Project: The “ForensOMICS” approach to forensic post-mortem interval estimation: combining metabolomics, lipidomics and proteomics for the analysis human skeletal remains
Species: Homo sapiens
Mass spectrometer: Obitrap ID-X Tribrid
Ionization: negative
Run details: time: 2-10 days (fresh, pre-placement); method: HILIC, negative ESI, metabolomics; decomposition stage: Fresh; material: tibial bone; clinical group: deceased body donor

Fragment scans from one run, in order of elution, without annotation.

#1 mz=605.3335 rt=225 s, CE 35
94.859 15; 100.933 100; 106.098 17; 106.102 16; 115.920 51; 115.977 13; 131.951 13; 158.975 96; 279.691 14; 398.682 14; 455.225 15

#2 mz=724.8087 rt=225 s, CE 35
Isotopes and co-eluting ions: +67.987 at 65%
83.955 55; 98.106 54; 142.924 54; 151.078 70; 162.909 62; 185.128 55; 247.204 57; 248.900 100; 316.887 76; 364.027 62; 559.310 56

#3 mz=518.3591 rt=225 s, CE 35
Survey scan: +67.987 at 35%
112.985 45; 114.049 20; 119.072 23; 146.934 21; 201.996 20; 225.826 21; 237.973 25; 274.017 21; 284.105 20; 303.772 19; 331.084 20; 336.808 20; 352.348 25; 445.722 21; 446.791 19; 518.359 100

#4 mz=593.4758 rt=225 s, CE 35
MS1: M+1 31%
104.974 41; 108.961 42; 281.249 62; 311.221 76; 593.478 100

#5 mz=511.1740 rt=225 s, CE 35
102.956 63; 115.901 14; 124.937 14; 148.954 18; 238.929 33; 260.882 22; 315.060 37; 333.071 100; 465.168 98

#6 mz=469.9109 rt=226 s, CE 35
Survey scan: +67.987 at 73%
127.054 42; 129.975 100; 212.216 47; 322.738 43; 350.064 42

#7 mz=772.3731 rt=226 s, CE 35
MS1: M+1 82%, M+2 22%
85.014 16; 100.933 100; 100.936 18; 106.039 24; 115.920 71; 121.976 22; 123.966 21; 150.106 25; 151.137 21; 158.974 83; 168.032 26; 173.079 25; 246.086 28; 250.761 31; 259.324 29; 260.187 27; 389.802 34; 389.892 31; 425.387 29; 462.284 57; 594.381 80; 596.789 30; 680.248 42; 726.477 56; 732.871 32

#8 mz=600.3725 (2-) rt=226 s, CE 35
123.547 14; 129.622 10; 141.454 10; 144.346 10; 171.653 12; 173.400 35; 173.409 100; 188.735 11; 212.327 13; 214.552 13; 244.211 12; 262.325 13; 295.400 13; 322.132 12; 323.387 11; 327.920 11; 415.892 12; 435.007 13; 441.031 13; 463.529 14; 554.370 25; 907.368 16; 1015.439 15; 1169.136 15; 1184.993 14

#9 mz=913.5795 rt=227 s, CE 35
106.025 65; 125.854 60; 303.982 100; 821.432 91

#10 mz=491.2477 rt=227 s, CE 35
100.933 90; 115.920 52; 158.975 100; 193.056 10; 264.237 10; 331.265 24; 374.877 10; 445.353 32

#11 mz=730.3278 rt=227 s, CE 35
100.933 67; 158.976 74; 443.146 24; 462.288 86; 552.337 79; 594.384 57; 623.578 27; 626.359 26; 630.665 27; 684.435 100

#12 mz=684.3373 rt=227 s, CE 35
99.083 26; 101.059 31; 112.985 100; 122.888 28; 169.114 29; 326.858 28; 329.382 32; 388.852 29; 505.316 35; 506.320 37; 585.082 27; 621.790 31; 638.417 61

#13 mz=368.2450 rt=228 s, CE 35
156.998 18; 199.044 22; 205.997 14; 216.930 10; 224.076 52; 232.973 11; 236.882 10; 268.065 16; 296.096 42; 319.682 12; 324.091 100; 325.910 11

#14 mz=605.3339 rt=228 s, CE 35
95.006 20; 100.933 100; 112.985 23; 115.920 82; 151.123 18; 158.974 100; 489.545 24; 540.941 21; 550.184 21

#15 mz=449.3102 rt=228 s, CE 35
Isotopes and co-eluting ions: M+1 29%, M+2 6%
127.039 100; 139.076 74; 147.006 67; 176.197 56; 269.766 65; 347.119 66; 383.049 70; 407.353 83; 424.710 62; 434.986 73

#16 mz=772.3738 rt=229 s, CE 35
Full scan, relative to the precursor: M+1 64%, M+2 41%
97.880 9; 100.933 78; 105.921 12; 105.965 13; 115.920 54; 117.111 13; 139.985 18; 150.128 16; 158.974 100; 205.055 20; 207.079 20; 247.158 21; 248.939 21; 264.119 19; 462.284 72; 561.706 25; 594.380 62; 668.521 23

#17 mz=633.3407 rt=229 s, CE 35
101.960 81; 105.925 85; 121.004 79; 162.967 75; 168.963 100; 282.959 86; 407.735 88; 438.768 89

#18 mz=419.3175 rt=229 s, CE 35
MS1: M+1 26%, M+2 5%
89.024 100; 117.078 24; 146.177 23; 148.956 56; 186.153 23; 216.944 29; 274.880 26; 277.154 24; 357.282 55

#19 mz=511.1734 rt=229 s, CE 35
102.956 44; 105.893 16; 112.985 20; 115.920 17; 119.012 16; 159.805 16; 238.930 18; 333.072 100; 408.259 15; 465.167 62

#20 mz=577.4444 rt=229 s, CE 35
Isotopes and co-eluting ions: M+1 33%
174.955 40; 219.174 100; 235.116 32; 314.085 34; 415.197 31; 533.453 64; 577.447 45

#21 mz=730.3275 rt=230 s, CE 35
100.933 47; 115.921 52; 158.976 81; 258.147 25; 266.235 23; 312.211 24; 383.045 31; 387.445 27; 421.999 28; 453.554 24; 462.288 100; 486.733 29; 547.541 26; 552.338 91; 594.380 54; 684.433 90

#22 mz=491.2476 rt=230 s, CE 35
100.933 100; 115.920 56; 116.880 7; 137.044 8; 149.964 7; 157.972 7; 158.974 72; 331.265 12; 388.156 9; 443.282 7; 445.351 16; 491.247 10

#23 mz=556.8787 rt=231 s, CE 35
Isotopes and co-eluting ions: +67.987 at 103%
102.983 62; 148.956 81; 194.133 62; 216.015 58; 216.943 100; 310.044 68; 352.916 66; 385.036 59; 399.942 57

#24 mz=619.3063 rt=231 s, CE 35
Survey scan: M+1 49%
100.933 60; 115.920 29; 158.975 100; 200.881 30; 215.249 28; 300.819 27; 478.214 33; 573.342 31

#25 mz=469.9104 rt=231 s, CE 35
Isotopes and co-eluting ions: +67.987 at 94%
67.036 56; 109.890 59; 129.975 100; 134.132 55; 400.302 59; 466.893 65

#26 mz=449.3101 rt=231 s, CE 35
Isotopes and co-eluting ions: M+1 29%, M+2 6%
78.114 60; 112.068 52; 127.039 61; 152.012 56; 227.154 50; 324.043 55; 330.026 53; 331.849 54; 405.053 55; 407.351 100

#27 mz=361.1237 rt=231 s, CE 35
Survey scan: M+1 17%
61.988 100; 63.599 7; 66.131 7; 70.295 7; 78.124 8; 111.916 7; 133.719 7; 137.114 7; 162.524 6; 173.402 41; 173.411 17

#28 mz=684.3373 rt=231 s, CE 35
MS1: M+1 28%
106.094 28; 112.985 100; 330.013 31; 336.045 30; 465.128 34; 504.942 31; 506.319 92; 510.085 35; 638.420 39

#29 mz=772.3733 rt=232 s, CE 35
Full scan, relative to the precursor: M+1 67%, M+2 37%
89.083 16; 100.933 50; 101.905 19; 112.894 23; 115.920 43; 157.116 29; 158.974 100; 213.989 31; 594.379 95; 724.327 40

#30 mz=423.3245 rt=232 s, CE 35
205.158 35; 245.751 18; 268.147 16; 276.121 18; 330.941 18; 387.285 18; 419.075 18; 423.325 100
